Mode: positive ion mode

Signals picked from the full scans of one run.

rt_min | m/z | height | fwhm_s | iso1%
7.56 | 714.950 | 7.1e3 | 2 | -
7.56 | 585.315 | 5.8e3 | 3 | 33
7.56 | 755.489 | 5.5e3 | 3 | -
7.56 | 716.915 | 4.3e3 | 2 | -
7.57 | 721.218 | 3.7e4 | 2 | -
7.57 | 484.435 | 1.3e4 | 3 | 31
7.57 | 703.447 | 6.6e3 | 3 | -
7.58 | 510.451 | 1.6e4 | 3 | 30
7.58 | 365.160 | 6.7e3 | 3 | -
7.58 | 245.224 | 6.6e3 | 3 | -
7.58 | 757.374 | 6.0e3 | 3 | 39
7.58 | 739.396 | 5.0e3 | 4 | -
7.58 | 260.172 | 4.6e3 | 2 | -
7.58 | 121.100 | 4.4e3 | 3 | -
7.58 | 358.164 | 4.2e3 | 2 | -
7.59 | 788.612 | 4.4e4 | 46 | -
7.59 | 288.239 | 4.4e4 | 3 | -
7.59 | 221.154 | 4.0e4 | 3 | 13
7.59 | 733.380 | 3.2e4 | 2 | 40
7.59 | 327.216 | 2.6e4 | 3 | 31
7.59 | 118.064 | 2.4e4 | 21 | -
7.59 | 717.679 | 2.3e4 | 2 | -
7.59 | 705.587 | 2.0e4 | 35 | 38
7.59 | 703.571 | 1.8e4 | 20 | 38
7.59 | 669.415 | 1.8e4 | 4 | 36
7.59 | 359.166 | 1.7e4 | 3 | -
7.59 | 687.387 | 1.4e4 | 3 | 40
7.59 | 207.136 | 1.3e4 | 3 | -
7.59 | 627.532 | 1.3e4 | 39 | 40
7.59 | 603.532 | 1.2e4 | 42 | 38
7.59 | 605.548 | 1.2e4 | 44 | 42
7.59 | 411.179 | 8.9e3 | 5 | 23
7.59 | 577.518 | 7.1e3 | 36 | 45
7.59 | 245.227 | 7.1e3 | 3 | -
7.59 | 203.180 | 6.1e3 | 2 | -
7.59 | 128.061 | 6.0e3 | 3 | -
7.59 | 115.053 | 5.9e3 | 2 | -
7.59 | 768.579 | 5.9e3 | 3 | -
7.59 | 633.515 | 5.8e3 | 4 | 43
7.59 | 131.084 | 5.7e3 | 3 | -
7.59 | 713.442 | 5.2e3 | 33 | -
7.59 | 249.185 | 5.2e3 | 3 | -
7.59 | 236.168 | 4.9e3 | 3 | -
7.59 | 177.163 | 4.6e3 | 3 | -
7.59 | 209.154 | 4.5e3 | 3 | -
7.59 | 810.592 | 4.7e4 | 3 | 32
7.59 | 270.279 | 4.1e4 | 3 | -
7.59 | 235.169 | 2.2e4 | 3 | -
7.59 | 828.547 | 1.3e4 | 3 | -
7.59 | 802.530 | 1.2e4 | 3 | -
7.59 | 778.533 | 1.2e4 | 4 | 32
7.59 | 757.548 | 9.7e3 | 4 | -
7.59 | 261.130 | 8.0e3 | 7 | -
7.59 | 675.430 | 5.6e3 | 3 | -
7.59 | 592.468 | 5.6e3 | 20 | 34
7.59 | 223.167 | 5.4e3 | 3 | -
7.59 | 726.518 | 5.4e3 | 2 | -
7.59 | 135.116 | 5.2e3 | 3 | -
7.59 | 417.197 | 5.0e3 | 4 | -
7.59 | 850.547 | 4.4e3 | 2 | 45
7.60 | 364.162 | 9.4e3 | 3 | -
7.60 | 758.562 | 6.0e3 | 5 | -
7.60 | 728.579 | 4.7e3 | 2 | -
7.60 | 813.682 | 4.2e3 | 41 | 58
7.60 | 480.343 | 2.1e4 | 3 | 24
7.60 | 502.325 | 5.0e3 | 3 | -
7.61 | 740.480 | 5.3e3 | 5 | -
7.61 | 500.393 | 4.9e3 | 3 | 36
7.61 | 282.277 | 3.3e4 | 4 | 20
7.62 | 425.287 | 2.1e4 | 3 | 22
7.62 | 415.232 | 4.9e3 | 3 | 29
7.62 | 426.286 | 4.8e3 | 3 | -
7.64 | 407.313 | 4.8e3 | 2 | -
7.65 | 174.127 | 6.2e3 | 3 | -
7.65 | 751.407 | 5.5e3 | 2 | -
7.65 | 247.167 | 4.3e3 | 3 | -
7.66 | 369.208 | 1.6e4 | 2 | 19
7.66 | 387.181 | 2.1e4 | 3 | 24
7.66 | 125.084 | 1.1e4 | 36 | -
7.66 | 709.489 | 4.8e3 | 23 | -
7.67 | 506.360 | 5.2e3 | 3 | 29
7.67 | 375.226 | 1.9e4 | 3 | 20
7.68 | 546.485 | 1.3e4 | 7 | 35
7.68 | 259.242 | 4.5e3 | 3 | -
7.68 | 179.141 | 4.2e3 | 3 | -
7.69 | 281.247 | 2.5e4 | 3 | -
7.69 | 319.193 | 2.4e4 | 3 | 16
7.69 | 335.163 | 1.4e4 | 3 | 18
7.69 | 565.312 | 8.2e3 | 16 | 30
7.69 | 437.193 | 7.3e3 | 17 | -
7.69 | 794.597 | 5.8e3 | 3 | -
7.69 | 175.147 | 4.8e3 | 3 | -
7.69 | 362.241 | 4.7e3 | 5 | -
7.69 | 161.130 | 4.7e3 | 3 | -
7.69 | 804.547 | 3.8e4 | 3 | 35
7.69 | 828.546 | 3.1e4 | 3 | 41
7.69 | 778.532 | 2.9e4 | 3 | 36
7.69 | 727.568 | 2.8e4 | 3 | 37
7.69 | 325.209 | 2.6e4 | 3 | -
7.69 | 802.531 | 2.4e4 | 3 | 39
7.69 | 725.552 | 2.0e4 | 3 | -
7.69 | 583.322 | 1.3e4 | 14 | 29
7.69 | 768.576 | 1.2e4 | 3 | 32
7.69 | 341.303 | 1.2e4 | 18 | -
7.69 | 850.551 | 1.2e4 | 3 | 42
7.69 | 726.505 | 1.1e4 | 3 | -
7.69 | 834.593 | 1.1e4 | 3 | -
7.69 | 854.562 | 1.1e4 | 3 | 44
7.69 | 393.196 | 9.2e3 | 2 | -
7.69 | 796.599 | 8.9e3 | 3 | -
7.69 | 639.386 | 7.1e3 | 3 | -
7.69 | 876.570 | 6.9e3 | 3 | 44
7.69 | 766.562 | 6.7e3 | 4 | -
7.69 | 360.219 | 6.6e3 | 3 | -
7.69 | 798.538 | 6.5e3 | 3 | -
7.69 | 707.372 | 5.6e3 | 2 | -
7.69 | 645.296 | 5.5e3 | 19 | -
7.69 | 461.185 | 5.5e3 | 2 | -
7.69 | 341.161 | 5.3e3 | 3 | -
7.69 | 835.660 | 5.2e3 | 3 | -
7.69 | 824.550 | 5.1e3 | 3 | -
7.69 | 754.534 | 5.1e3 | 18 | 26
7.69 | 818.599 | 5.0e3 | 3 | 45
7.69 | 836.612 | 4.9e3 | 3 | -
7.69 | 189.164 | 4.7e3 | 2 | -
7.69 | 193.158 | 4.4e3 | 3 | -
7.70 | 344.239 | 7.2e3 | 3 | 31
7.70 | 628.527 | 4.6e3 | 2 | -
7.70 | 326.217 | 4.5e3 | 3 | -
7.71 | 623.314 | 2.5e4 | 16 | 30
7.71 | 457.348 | 6.4e3 | 4 | -
7.71 | 359.238 | 4.9e3 | 5 | -
7.71 | 744.568 | 4.6e3 | 6 | -
7.72 | 357.299 | 2.5e4 | 3 | 22
7.72 | 265.250 | 2.0e4 | 2 | 16
7.72 | 247.241 | 6.4e3 | 3 | -
7.72 | 762.588 | 7.0e3 | 17 | -
7.73 | 429.297 | 1.2e4 | 3 | 28
7.73 | 407.314 | 1.0e4 | 3 | 20
7.73 | 716.544 | 5.3e3 | 3 | -
7.73 | 415.235 | 1.0e4 | 3 | 28
7.73 | 399.257 | 4.5e3 | 5 | -
7.73 | 735.569 | 4.4e3 | 16 | -
7.74 | 353.265 | 1.2e4 | 3 | -
7.74 | 744.558 | 4.5e3 | 3 | -
7.75 | 672.521 | 7.8e3 | 3 | 31
7.76 | 437.188 | 5.9e3 | 4 | -
7.77 | 731.541 | 4.7e3 | 12 | 36
7.77 | 709.488 | 4.8e3 | 4 | -
7.78 | 628.502 | 9.0e3 | 2 | -
7.78 | 709.496 | 4.8e3 | 12 | 26
7.78 | 182.962 | 4.4e3 | 97 | -
7.79 | 510.354 | 1.9e4 | 3 | 24
7.80 | 210.127 | 1.6e4 | 3 | 15
7.80 | 281.212 | 5.2e3 | 2 | -
7.80 | 584.471 | 1.0e4 | 3 | 33
7.80 | 104.106 | 5.6e3 | 7 | -
7.81 | 552.401 | 2.1e4 | 3 | 29
7.81 | 574.381 | 9.8e3 | 3 | 30
7.81 | 427.303 | 7.9e3 | 72 | -
7.82 | 512.501 | 3.0e4 | 3 | 33
7.82 | 331.262 | 1.4e4 | 2 | 23
7.82 | 375.226 | 1.0e4 | 3 | -
7.82 | 665.463 | 8.6e3 | 67 | -
7.82 | 265.250 | 3.0e4 | 3 | 17
7.82 | 540.446 | 1.1e4 | 3 | 24
7.83 | 357.299 | 4.5e4 | 3 | -
7.83 | 379.282 | 3.6e4 | 3 | 20
7.83 | 265.253 | 3.2e4 | 3 | 16
7.83 | 247.241 | 1.1e4 | 3 | 18
7.83 | 441.249 | 9.9e3 | 3 | 25
7.83 | 545.401 | 4.6e3 | 3 | -
7.83 | 536.370 | 1.7e4 | 3 | -
7.83 | 558.351 | 6.9e3 | 3 | -
7.83 | 438.498 | 5.1e3 | 4 | -
7.83 | 368.423 | 4.7e3 | 19 | -
7.84 | 496.420 | 8.0e3 | 3 | 30
7.84 | 501.375 | 7.2e3 | 3 | 43
7.84 | 758.563 | 6.5e3 | 19 | -
7.84 | 471.329 | 4.6e3 | 35 | -
7.85 | 363.182 | 2.5e4 | 3 | 21
7.85 | 578.416 | 1.4e4 | 4 | 26
7.85 | 351.226 | 1.3e4 | 3 | 17
7.85 | 289.250 | 5.7e3 | 3 | -
7.85 | 600.398 | 5.6e3 | 3 | -
7.85 | 345.209 | 5.3e3 | 3 | -
7.85 | 796.608 | 4.3e3 | 7 | -
7.86 | 457.349 | 9.9e3 | 3 | 28
7.87 | 577.520 | 4.4e3 | 4 | -
7.87 | 371.098 | 1.7e4 | 3 | 33
7.87 | 91.504 | 1.6e4 | 31 | -
7.87 | 355.068 | 1.3e4 | 2 | 33
7.87 | 391.339 | 4.1e3 | 3 | -
7.88 | 559.130 | 4.6e4 | 2 | 45
7.88 | 539.346 | 3.6e4 | 3 | 26
7.88 | 165.989 | 1.2e4 | 95 | -
7.88 | 369.295 | 5.4e3 | 3 | -
7.88 | 575.103 | 4.5e3 | 3 | 49
7.88 | 69.994 | 4.3e3 | 24 | -
7.89 | 99.512 | 1.5e4 | 24 | -
7.89 | 460.268 | 4.4e3 | 18 | -
7.90 | 98.961 | 1.8e4 | 25 | -
7.90 | 167.987 | 4.8e3 | 27 | -
7.90 | 560.418 | 4.3e3 | 2 | -
7.90 | 90.507 | 4.4e4 | 30 | -
7.90 | 100.955 | 7.3e3 | 26 | -
7.90 | 142.988 | 6.6e3 | 26 | -
7.92 | 141.983 | 4.0e4 | 26 | -
7.92 | 143.958 | 1.0e4 | 26 | -
7.92 | 494.316 | 9.5e3 | 36 | 18
7.92 | 186.980 | 7.4e3 | 25 | -
7.92 | 516.384 | 5.1e3 | 13 | -
7.92 | 140.996 | 1.6e4 | 33 | -
7.92 | 236.070 | 6.1e3 | 9 | -
7.92 | 145.954 | 4.3e3 | 25 | -
7.93 | 184.984 | 1.8e4 | 32 | -
7.93 | 565.365 | 4.8e4 | 3 | 29
7.93 | 472.361 | 9.4e3 | 14 | -
7.94 | 620.435 | 4.2e4 | 83 | -
7.94 | 100.510 | 6.5e3 | 25 | -
7.94 | 709.489 | 4.5e3 | 4 | -
7.94 | 328.319 | 7.4e3 | 3 | -
7.94 | 163.097 | 4.9e3 | 34 | -
7.96 | 706.595 | 4.7e3 | 2 | -
7.96 | 428.334 | 9.6e3 | 20 | 26
7.97 | 744.564 | 4.5e3 | 14 | -
7.98 | 361.234 | 1.9e4 | 56 | -
7.98 | 111.020 | 5.5e3 | 30 | -
7.98 | 538.329 | 2.2e4 | 4 | 23
7.98 | 667.560 | 6.2e3 | 4 | 45
7.98 | 494.589 | 4.8e3 | 3 | -
7.98 | 247.167 | 4.6e3 | 6 | -
7.98 | 709.497 | 4.3e3 | 3 | -
7.98 | 473.295 | 4.2e3 | 4 | -
7.99 | 536.407 | 4.3e3 | 4 | -
8.01 | 125.985 | 2.9e4 | 1 | -
8.01 | 284.297 | 2.3e4 | 2 | -
8.01 | 332.330 | 1.3e4 | 1 | -
8.01 | 310.311 | 8.1e3 | 2 | -
8.01 | 393.210 | 7.1e3 | 1 | -
8.01 | 488.357 | 3.6e4 | 76 | -
8.01 | 762.602 | 7.3e3 | 3 | -
8.02 | 333.279 | 4.8e4 | 2 | 19
8.02 | 542.357 | 3.0e4 | 3 | 25
8.02 | 377.241 | 2.3e4 | 2 | 21
8.02 | 389.198 | 1.9e4 | 2 | -
8.02 | 789.619 | 1.5e4 | 50 | -
8.02 | 704.522 | 1.0e4 | 36 | -
8.02 | 391.195 | 7.2e3 | 3 | -
8.02 | 564.340 | 6.9e3 | 3 | -
8.02 | 768.568 | 6.3e3 | 14 | -
8.02 | 518.355 | 5.7e3 | 4 | -
8.02 | 387.196 | 4.6e3 | 3 | 35
8.02 | 562.422 | 4.3e3 | 4 | 32
8.02 | 730.537 | 2.6e4 | 32 | 30
8.02 | 807.570 | 1.9e4 | 29 | -
8.02 | 496.370 | 1.1e4 | 6 | -
8.02 | 746.597 | 7.6e3 | 47 | 42
8.02 | 706.594 | 5.6e3 | 5 | 27
8.03 | 734.567 | 1.4e4 | 50 | 30
8.03 | 422.300 | 9.5e3 | 6 | 21
8.03 | 406.534 | 5.7e3 | 3 | -
8.03 | 591.377 | 5.4e3 | 3 | 38
8.03 | 445.334 | 5.1e3 | 31 | -
8.03 | 360.322 | 4.7e3 | 6 | -
8.03 | 280.098 | 4.6e3 | 2 | -
8.04 | 677.549 | 4.8e3 | 12 | -
8.04 | 533.386 | 1.4e4 | 89 | -
8.04 | 466.534 | 5.2e3 | 4 | 36
8.04 | 733.438 | 4.1e3 | 3 | -
8.05 | 560.407 | 9.2e3 | 6 | 36
8.05 | 489.360 | 8.5e3 | 69 | -
8.05 | 247.163 | 4.4e3 | 8 | -
8.06 | 540.534 | 2.6e4 | 3 | 33
8.06 | 472.361 | 7.5e3 | 4 | -
8.06 | 166.104 | 6.7e3 | 32 | -
8.06 | 445.338 | 4.5e3 | 3 | -
8.06 | 166.102 | 6.4e3 | 5 | -
8.07 | 445.332 | 4.5e3 | 6 | -
8.07 | 762.588 | 7.2e3 | 2 | -
8.07 | 774.615 | 4.7e3 | 10 | -
8.07 | 833.584 | 4.6e3 | 14 | -
8.08 | 867.539 | 6.5e3 | 30 | -
8.08 | 564.436 | 5.9e3 | 3 | 31
8.09 | 586.420 | 4.4e3 | 3 | 42
8.09 | 395.219 | 2.9e4 | 3 | 22
8.09 | 538.341 | 1.1e4 | 17 | 21
8.10 | 393.219 | 4.4e3 | 3 | -
8.11 | 713.443 | 5.5e3 | 18 | -
8.11 | 766.546 | 6.1e3 | 11 | -
8.12 | 184.072 | 9.3e3 | 35 | -
8.13 | 546.390 | 1.0e4 | 5 | 30
8.14 | 339.286 | 7.8e3 | 8 | 21
8.14 | 568.372 | 5.3e3 | 4 | 45
8.14 | 400.303 | 4.8e3 | 65 | 27
8.14 | 405.260 | 3.6e4 | 84 | -
8.14 | 265.253 | 2.5e4 | 3 | -
8.14 | 413.266 | 2.4e4 | 12 | 20
8.14 | 380.208 | 1.9e4 | 4 | 22
8.14 | 339.182 | 1.3e4 | 3 | 19
8.14 | 790.543 | 5.8e3 | 4 | 66
8.14 | 337.104 | 5.3e3 | 40 | -
8.15 | 449.287 | 4.6e4 | 67 | 21
8.15 | 537.339 | 3.9e4 | 45 | -
8.15 | 854.565 | 3.7e4 | 3 | 39
8.15 | 726.508 | 3.5e4 | 3 | -
8.15 | 581.365 | 3.0e4 | 37 | 30
8.15 | 727.568 | 2.6e4 | 3 | 42
8.15 | 768.579 | 2.4e4 | 3 | 35
8.15 | 625.391 | 2.1e4 | 38 | 30
8.15 | 834.598 | 1.9e4 | 3 | -
8.15 | 766.561 | 1.6e4 | 3 | 33
8.15 | 850.553 | 1.4e4 | 3 | 42
8.15 | 796.601 | 1.3e4 | 4 | -
8.15 | 782.851 | 1.3e4 | 3 | -
8.15 | 794.599 | 1.2e4 | 3 | -
8.15 | 301.074 | 1.1e4 | 12 | 19
8.15 | 700.489 | 1.0e4 | 3 | -
8.15 | 820.518 | 9.1e3 | 6 | 43
8.15 | 835.662 | 7.3e3 | 5 | -
8.15 | 876.567 | 7.3e3 | 3 | 45
8.15 | 818.599 | 7.3e3 | 4 | 42
8.15 | 437.191 | 7.2e3 | 30 | 26
8.15 | 872.533 | 7.1e3 | 4 | 40
8.15 | 878.580 | 6.4e3 | 3 | 42
8.15 | 896.536 | 6.1e3 | 3 | 55
8.15 | 327.224 | 6.1e3 | 3 | -
8.15 | 774.541 | 5.6e3 | 9 | -
8.15 | 824.551 | 5.2e3 | 6 | -
8.15 | 638.449 | 5.1e3 | 4 | -
8.15 | 833.596 | 5.0e3 | 5 | -
8.15 | 814.565 | 4.7e3 | 3 | -
8.15 | 765.498 | 4.5e3 | 3 | -
8.15 | 158.153 | 4.3e3 | 85 | -
8.15 | 701.556 | 3.0e4 | 14 | 43
8.15 | 832.580 | 1.8e4 | 16 | -
8.15 | 846.522 | 7.6e3 | 3 | 33
8.15 | 836.607 | 6.6e3 | 3 | -
8.15 | 798.542 | 6.6e3 | 17 | -
8.15 | 378.209 | 5.9e3 | 4 | 24
8.15 | 797.622 | 4.6e3 | 7 | -
8.15 | 362.237 | 4.6e3 | 42 | -
8.15 | 813.561 | 4.5e3 | 2 | -
8.15 | 795.509 | 4.4e3 | 11 | -
8.15 | 792.564 | 4.2e3 | 3 | -
8.16 | 681.575 | 1.3e4 | 3 | 43
8.16 | 770.499 | 5.5e3 | 12 | 61
8.17 | 748.525 | 4.7e3 | 31 | 71
8.17 | 651.563 | 7.1e3 | 4 | 41
8.18 | 731.534 | 6.1e3 | 6 | -
8.18 | 645.467 | 4.4e3 | 3 | 72
8.19 | 136.021 | 6.0e3 | 79 | -
8.20 | 365.301 | 4.8e3 | 3 | -
8.20 | 719.631 | 4.5e3 | 2 | 48
8.21 | 623.451 | 6.3e3 | 3 | 72
8.21 | 383.202 | 1.4e4 | 25 | -
8.21 | 603.916 | 5.0e3 | 3 | 86
8.21 | 719.626 | 4.6e3 | 4 | 46
8.22 | 310.309 | 3.6e4 | 3 | 19
8.22 | 601.438 | 8.0e3 | 3 | 65
8.22 | 604.430 | 4.7e3 | 2 | -
8.22 | 421.234 | 4.2e3 | 16 | -
8.23 | 284.295 | 4.2e4 | 3 | 18
8.23 | 451.316 | 3.3e4 | 3 | 21
8.23 | 194.153 | 2.0e4 | 112 | 13
8.23 | 496.375 | 5.6e3 | 3 | -
8.23 | 626.394 | 4.2e3 | 28 | -
8.24 | 579.425 | 9.6e3 | 3 | 60
8.24 | 236.070 | 7.4e3 | 22 | -
8.24 | 581.905 | 6.3e3 | 3 | 19
8.24 | 582.369 | 5.3e3 | 28 | -
8.24 | 812.608 | 5.1e3 | 10 | -
8.24 | 796.622 | 4.5e3 | 9 | -
8.24 | 494.564 | 1.3e4 | 4 | 32
8.25 | 247.163 | 5.4e3 | 4 | -
8.25 | 354.283 | 8.2e3 | 70 | 21
8.25 | 559.889 | 6.4e3 | 3 | 22
8.26 | 557.416 | 8.7e3 | 3 | 65
8.26 | 445.333 | 4.8e3 | 25 | -
8.27 | 537.874 | 6.3e3 | 3 | 24
8.27 | 471.335 | 4.1e3 | 5 | -
8.28 | 535.400 | 1.1e4 | 3 | 59
8.28 | 762.588 | 4.8e3 | 12 | -
8.28 | 568.566 | 4.2e3 | 4 | -
8.28 | 399.249 | 4.2e3 | 29 | -
8.29 | 220.026 | 5.2e3 | 3 | -
8.29 | 280.095 | 4.9e3 | 31 | -
8.30 | 513.388 | 9.1e3 | 3 | 56
8.30 | 336.325 | 7.0e3 | 3 | -
8.30 | 515.863 | 6.8e3 | 3 | 22
8.30 | 516.383 | 6.4e3 | 19 | -
8.31 | 568.426 | 2.0e4 | 3 | 39
8.31 | 610.577 | 5.5e3 | 4 | 39
8.31 | 190.107 | 4.2e3 | 28 | -
8.31 | 491.372 | 6.8e3 | 3 | 58
8.32 | 493.849 | 6.4e3 | 3 | 15
8.32 | 493.854 | 5.8e3 | 3 | 17
8.33 | 472.360 | 8.3e3 | 23 | -
8.34 | 469.359 | 4.4e3 | 2 | 48
8.34 | 762.601 | 4.3e3 | 4 | -
